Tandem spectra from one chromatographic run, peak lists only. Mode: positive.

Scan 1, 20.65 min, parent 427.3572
203.193 100
204.137 68
139.132 34
185.121 28
71.077 19
186.081 18
140.082 17
56.995 16
121.120 13
165.063 10

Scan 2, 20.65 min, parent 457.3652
401.264 100
345.182 28
289.062 4
207.117 4
142.096 3
143.075 2
174.176 2
439.268 2
56.996 1
81.058 1

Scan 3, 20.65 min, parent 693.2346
216.244 100
550.958 21
676.224 16
569.456 16
329.225 13
508.885 8
633.013 7
424.793 7
583.095 6
184.084 5

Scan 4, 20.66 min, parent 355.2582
285.024 100
72.942 70
90.984 62
56.985 26
67.028 23
268.942 21
71.088 21
85.074 19
95.116 16
113.015 14

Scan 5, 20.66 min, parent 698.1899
225.032 100
239.130 95
221.140 74
295.093 66
515.430 62
369.149 55
299.086 48
639.475 37
146.996 31
149.052 30

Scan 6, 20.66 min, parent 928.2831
855.195 100
869.360 58
883.303 46
868.999 40
854.278 21
685.123 20
656.910 19
671.014 19
699.906 19
741.134 19

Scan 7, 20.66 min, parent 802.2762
184.024 100
589.995 35
263.229 24
281.224 13
280.301 12
97.089 8
83.066 7
95.054 6
86.014 6
69.054 6

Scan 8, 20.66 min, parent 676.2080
184.071 100
217.170 30
552.984 29
468.896 26
216.143 25
426.753 23
384.769 22
510.977 21
525.943 16
185.033 15

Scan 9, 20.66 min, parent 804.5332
310.331 100
184.057 89
622.516 30
552.319 24
267.148 17
496.381 15
185.078 14
608.462 14
746.532 12
83.037 11

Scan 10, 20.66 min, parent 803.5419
184.050 100
282.249 16
185.044 11
263.163 7
83.011 6
280.307 5
620.493 5
589.857 4
590.925 3
301.112 3

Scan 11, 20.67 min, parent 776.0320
510.976 100
715.927 81
542.908 69
578.940 66
468.858 65
184.094 60
426.845 46
605.986 43
441.916 41
591.991 39

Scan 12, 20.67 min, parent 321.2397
69.019 100
82.995 76
97.049 67
95.118 61
81.020 53
57.004 46
109.054 45
111.140 33
55.033 31
135.100 29

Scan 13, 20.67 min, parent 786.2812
184.095 100
265.254 38
308.254 16
95.050 14
247.262 10
121.139 7
97.029 6
81.006 6
290.334 5
109.107 4

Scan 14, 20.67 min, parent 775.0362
509.895 100
714.974 54
513.871 52
425.800 52
184.067 42
605.073 40
541.818 32
467.847 32
440.904 31
577.813 27

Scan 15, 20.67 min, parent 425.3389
369.229 100
313.186 93
56.992 75
257.048 36
149.076 23
95.062 14
109.098 14
69.075 13
203.037 12
81.027 12

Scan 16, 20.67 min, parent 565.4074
509.355 100
409.302 54
353.055 20
353.368 16
547.412 9
431.425 7
85.037 6
147.016 5
69.073 4
85.980 4

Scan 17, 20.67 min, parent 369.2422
149.006 100
298.998 95
166.995 75
56.968 28
327.114 27
313.213 21
281.068 19
95.099 8
91.089 7
257.310 7

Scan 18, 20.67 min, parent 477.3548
370.035 100
239.084 71
300.034 68
240.011 58
296.060 58
221.099 57
224.944 54
299.071 52
226.043 45
149.030 42

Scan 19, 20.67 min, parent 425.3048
370.291 100
56.990 76
314.287 75
271.012 63
228.933 62
326.209 34
313.267 29
258.203 26
101.050 26
95.051 25

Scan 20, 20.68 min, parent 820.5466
637.539 100
184.165 98
761.567 54
86.083 14
184.970 13
186.149 6
732.568 3
786.640 3
81.098 3
146.875 3

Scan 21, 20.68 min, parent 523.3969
365.315 100
184.055 100
185.052 32
505.372 25
105.103 19
463.355 12
364.958 7
482.227 6
86.035 4
123.119 4

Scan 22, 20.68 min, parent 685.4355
184.035 100
361.184 74
572.534 65
359.994 64
631.277 64
432.039 63
356.004 61
361.925 46
431.086 41
430.061 36

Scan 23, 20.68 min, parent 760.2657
184.053 100
239.228 43
282.282 23
299.059 20
300.974 15
358.926 8
149.014 7
300.167 7
360.885 7
221.071 7

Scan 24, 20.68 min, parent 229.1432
100.058 100
69.024 23
108.119 19
114.077 13
115.089 11
54.950 9
95.022 9
150.966 8
105.024 7
83.116 7

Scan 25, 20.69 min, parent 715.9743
510.957 100
384.816 85
468.947 84
426.804 72
578.947 51
514.874 47
605.984 41
356.780 36
542.886 33
564.930 26

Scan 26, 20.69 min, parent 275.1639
105.021 100
257.140 60
123.150 44
197.119 40
109.037 39
165.125 27
56.943 25
149.143 21
95.106 19
121.040 18

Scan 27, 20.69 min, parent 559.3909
485.392 100
429.301 57
541.416 25
335.075 7
373.185 6
347.210 5
303.174 4
370.198 2
398.429 2
415.217 2

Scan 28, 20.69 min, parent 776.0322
184.106 100
511.914 97
469.929 89
239.028 67
607.077 66
543.883 56
717.145 41
427.891 40
592.975 39
543.019 38

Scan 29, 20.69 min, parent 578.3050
287.278 100
286.250 42
411.191 5
523.476 2
227.094 2
561.458 2
285.711 2
71.018 1
267.051 1
74.009 1

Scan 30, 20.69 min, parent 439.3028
327.084 100
383.141 91
379.291 55
102.076 13
56.983 12
71.026 8
421.200 6
85.063 5
95.084 5
149.008 5

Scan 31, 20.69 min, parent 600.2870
314.208 100
582.460 98
322.074 74
133.131 69
89.067 59
321.186 57
184.012 43
182.028 37
397.218 36
177.091 35

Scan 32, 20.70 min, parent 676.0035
184.041 100
551.955 85
216.184 63
383.718 52
425.749 37
524.832 33
509.827 27
467.827 26
338.175 26
321.257 24

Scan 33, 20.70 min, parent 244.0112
83.013 100
55.031 82
72.982 23
160.013 19
215.917 8
112.033 7
226.055 7
141.131 5
84.917 5
216.250 5

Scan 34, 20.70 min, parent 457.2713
401.282 100
345.177 25
141.999 6
284.220 5
424.424 5
289.092 5
335.269 4
174.003 4
143.088 4
109.126 3

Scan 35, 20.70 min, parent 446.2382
99.037 100
359.988 89
204.118 49
203.068 35
139.136 32
358.986 30
148.989 26
83.016 24
91.066 23
73.015 23

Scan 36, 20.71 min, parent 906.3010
589.992 100
95.079 80
97.106 46
236.276 44
355.012 43
109.074 41
429.103 38
81.036 36
73.990 36
137.051 35

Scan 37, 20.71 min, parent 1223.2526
224.220 100
241.233 16
140.121 13
126.071 10
154.081 9
168.162 7
112.089 7
98.069 7
285.241 7
745.267 6

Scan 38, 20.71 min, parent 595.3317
286.256 100
578.374 42
299.115 13
539.431 7
577.513 7
493.294 7
354.883 7
222.869 4
355.243 4
183.924 4

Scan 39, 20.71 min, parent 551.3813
492.333 100
104.068 56
439.250 48
239.084 37
221.089 32
240.044 28
495.324 27
222.085 20
225.028 18
383.230 18

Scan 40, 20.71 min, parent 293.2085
149.059 100
123.007 64
101.070 36
56.990 17
95.031 11
70.934 10
121.104 8
197.030 8
83.020 7
81.034 7

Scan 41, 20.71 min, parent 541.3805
485.310 100
429.266 78
341.358 34
340.337 16
373.254 12
123.102 9
284.248 3
485.953 2
523.369 2
102.135 2

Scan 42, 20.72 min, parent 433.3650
71.047 100
85.076 84
149.005 69
57.005 55
119.089 25
120.132 13
167.042 8
135.058 7
141.071 5
377.245 5

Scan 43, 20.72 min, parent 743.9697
538.888 100
620.880 100
511.835 98
490.050 71
454.795 48
427.786 30
266.169 24
412.297 23
534.145 22
497.005 18

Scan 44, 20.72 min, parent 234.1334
217.104 100
173.005 84
155.079 57
111.012 54
54.947 16
83.054 16
44.903 16
101.035 12
199.079 12
129.005 11

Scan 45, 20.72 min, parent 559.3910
486.305 100
430.315 55
542.492 38
525.425 25
348.195 17
485.259 11
442.339 7
429.188 7
102.094 6
347.311 6

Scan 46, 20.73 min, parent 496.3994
184.064 100
104.120 63
478.385 16
86.092 6
313.256 3
258.112 3
419.238 1
341.390 1
59.993 1

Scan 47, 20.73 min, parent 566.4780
369.326 100
368.339 76
123.152 14
510.441 11
311.314 9
425.418 9
161.124 8
104.033 7
146.999 6
507.151 5

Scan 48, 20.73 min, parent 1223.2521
224.175 100
225.236 58
241.245 15
154.122 13
168.148 12
140.039 12
112.107 10
126.114 9
98.084 9
242.273 9

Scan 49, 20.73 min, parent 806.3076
109.146 100
110.074 40
184.063 38
490.010 35
170.054 34
490.807 22
491.236 17
97.080 16
82.991 15
171.103 13

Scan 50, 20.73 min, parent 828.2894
671.123 100
670.104 54
598.101 11
599.099 10
642.142 8
556.887 6
184.058 6
811.308 6
124.056 5
613.165 5

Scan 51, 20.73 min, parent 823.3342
109.096 100
490.097 75
170.137 68
184.019 33
188.026 16
534.127 14
97.136 14
640.430 13
152.012 12
533.780 12

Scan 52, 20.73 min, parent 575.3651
519.338 100
463.219 34
407.110 8
557.384 7
441.171 4
501.309 3
184.160 3
313.127 3
319.233 3
123.146 2

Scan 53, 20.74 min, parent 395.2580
395.259 100
339.214 44
283.161 14
56.930 5
71.064 3
109.137 3
123.124 3
82.945 3
97.099 3
362.271 2

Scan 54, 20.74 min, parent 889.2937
311.254 100
310.251 78
109.063 20
97.023 16
249.140 13
95.132 12
268.262 11
123.130 10
151.051 8
81.081 7

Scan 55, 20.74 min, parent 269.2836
54.917 100
83.119 46
57.032 43
97.100 38
71.002 23
111.065 15
85.016 14
81.057 14
95.033 10
213.132 9

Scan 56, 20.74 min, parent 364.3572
148.989 100
57.006 76
149.991 70
95.054 49
252.124 39
346.266 34
81.019 31
308.105 26
109.109 26
150.932 25

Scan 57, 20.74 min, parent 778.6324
441.311 100
184.084 30
142.053 10
305.882 4
185.154 4
315.158 3
239.155 3
360.267 3
760.592 3
240.243 3

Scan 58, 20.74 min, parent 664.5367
227.261 100
552.372 22
496.248 21
608.308 13
184.016 7
440.199 6
439.261 6
495.235 6
513.944 4
471.770 3

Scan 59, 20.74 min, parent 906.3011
298.902 100
102.075 99
428.822 86
109.133 69
184.057 58
240.130 57
83.069 53
355.098 43
344.854 43
430.077 40

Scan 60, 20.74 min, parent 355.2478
284.990 100
72.997 72
91.006 61
56.954 25
71.002 18
268.970 17
249.260 13
85.105 13
67.047 12
99.039 12

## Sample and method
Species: Homo sapiens
MS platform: Orbitrap Eclipse
Preparation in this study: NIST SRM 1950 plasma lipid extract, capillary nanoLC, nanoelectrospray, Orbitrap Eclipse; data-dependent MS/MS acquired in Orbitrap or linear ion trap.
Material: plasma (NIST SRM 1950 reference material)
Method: MS/MS in quadrupole linear ion trap
Title: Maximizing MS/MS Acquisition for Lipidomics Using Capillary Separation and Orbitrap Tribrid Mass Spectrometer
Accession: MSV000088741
